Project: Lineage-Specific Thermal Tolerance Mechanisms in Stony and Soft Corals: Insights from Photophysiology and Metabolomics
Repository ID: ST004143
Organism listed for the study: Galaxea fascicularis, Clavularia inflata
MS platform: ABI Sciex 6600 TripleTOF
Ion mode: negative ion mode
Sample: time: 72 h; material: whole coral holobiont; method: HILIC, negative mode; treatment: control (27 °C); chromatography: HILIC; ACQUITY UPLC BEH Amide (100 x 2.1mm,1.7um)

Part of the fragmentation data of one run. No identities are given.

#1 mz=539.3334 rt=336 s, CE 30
539.3362 = 1000
509.2408 = 59
495.2088 = 19
382.2493 = 118
283.2004 = 15
228.1698 = 150
130.0618 = 10

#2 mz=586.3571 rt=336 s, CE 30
556.2944 = 675
542.3559 = 667
542.3280 = 1000
542.3102 = 333

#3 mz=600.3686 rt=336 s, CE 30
600.3710 = 1000
570.3629 = 122
570.3417 = 289
556.3540 = 90

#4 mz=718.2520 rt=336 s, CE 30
674.3221 = 52
587.1838 = 1000
130.0630 = 126
88.0395 = 49

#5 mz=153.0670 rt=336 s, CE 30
109.0287 = 1000

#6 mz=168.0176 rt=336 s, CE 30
41.0140 = 1000

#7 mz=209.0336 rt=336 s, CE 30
87.0123 = 405
59.0150 = 1000

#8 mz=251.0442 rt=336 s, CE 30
109.0779 = 1000

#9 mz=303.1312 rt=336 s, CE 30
225.0514 = 1000
101.0716 = 287
98.0306 = 283
74.0302 = 82
74.0235 = 246
59.0116 = 146

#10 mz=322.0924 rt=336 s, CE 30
88.0414 = 1000

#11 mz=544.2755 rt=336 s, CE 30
544.2769 = 1000
526.2578 = 44
500.2639 = 151
500.2464 = 399
255.0999 = 46
202.0819 = 41

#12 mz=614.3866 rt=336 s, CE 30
614.3840 = 949
584.3288 = 99
570.3578 = 1000

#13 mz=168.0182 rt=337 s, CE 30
41.0143 = 1000

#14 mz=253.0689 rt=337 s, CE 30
109.0737 = 1000

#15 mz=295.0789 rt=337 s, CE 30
59.0106 = 1000

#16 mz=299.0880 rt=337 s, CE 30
130.0626 = 71
88.0401 = 1000

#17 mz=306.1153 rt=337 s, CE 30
128.0166 = 402
88.0383 = 1000
79.0184 = 632

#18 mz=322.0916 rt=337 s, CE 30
175.0055 = 49
165.9902 = 473
153.0674 = 45
88.0415 = 1000
59.0154 = 85
41.0147 = 47

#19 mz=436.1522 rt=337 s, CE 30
130.0639 = 1000
88.0406 = 644

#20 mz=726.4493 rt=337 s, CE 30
726.4543 = 1000
515.3361 = 32
515.3105 = 95

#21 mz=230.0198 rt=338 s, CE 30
168.0211 = 254
165.9911 = 116
138.9818 = 142
88.0407 = 1000
41.0148 = 455

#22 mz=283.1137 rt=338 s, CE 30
130.0637 = 92
112.0491 = 51
88.0407 = 1000

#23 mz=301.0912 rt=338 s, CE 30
174.0173 = 773
89.0425 = 101
88.0405 = 1000
59.0154 = 41

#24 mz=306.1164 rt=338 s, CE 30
152.0249 = 1000
88.0399 = 951

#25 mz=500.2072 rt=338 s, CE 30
500.2078 = 1000
482.2571 = 70
385.1855 = 251
371.2342 = 400
128.0405 = 108
128.0336 = 217

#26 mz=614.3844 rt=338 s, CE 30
614.3817 = 676
570.3668 = 1000
556.8707 = 49

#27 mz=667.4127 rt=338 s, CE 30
667.4136 = 1000
570.3513 = 20

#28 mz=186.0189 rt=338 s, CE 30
99.0071 = 1000
57.9755 = 255

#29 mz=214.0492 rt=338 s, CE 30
152.0466 = 963
88.0388 = 513
59.0181 = 600
41.0159 = 1000

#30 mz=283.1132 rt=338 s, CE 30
199.0613 = 42
130.0603 = 58
88.0404 = 1000

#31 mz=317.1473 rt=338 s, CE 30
217.0062 = 278
174.9917 = 1000
104.0361 = 578
59.0154 = 436

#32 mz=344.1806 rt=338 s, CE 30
227.1057 = 688
166.0882 = 1000
130.0604 = 312
116.0743 = 295
88.0450 = 257

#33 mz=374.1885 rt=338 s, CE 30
330.1406 = 357
146.0438 = 237
130.0571 = 224
128.0384 = 1000
59.0176 = 453

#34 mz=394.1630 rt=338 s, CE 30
332.1282 = 1000
288.1389 = 349
185.0555 = 93
184.0729 = 651
166.0644 = 707
164.0672 = 264
141.0639 = 244
124.0391 = 229

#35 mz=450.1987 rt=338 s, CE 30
432.1937 = 1000
242.1140 = 428
207.0768 = 132
198.1223 = 161

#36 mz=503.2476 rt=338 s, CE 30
503.2549 = 314
459.2198 = 1000

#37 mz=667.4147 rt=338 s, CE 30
667.4172 = 1000
631.3138 = 10

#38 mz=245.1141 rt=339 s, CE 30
140.0726 = 616
130.0907 = 1000
130.0835 = 378
113.0370 = 50

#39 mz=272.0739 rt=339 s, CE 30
170.0275 = 1000
168.0162 = 760

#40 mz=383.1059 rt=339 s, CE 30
241.0787 = 487
113.0196 = 1000
97.0301 = 824
59.0165 = 401
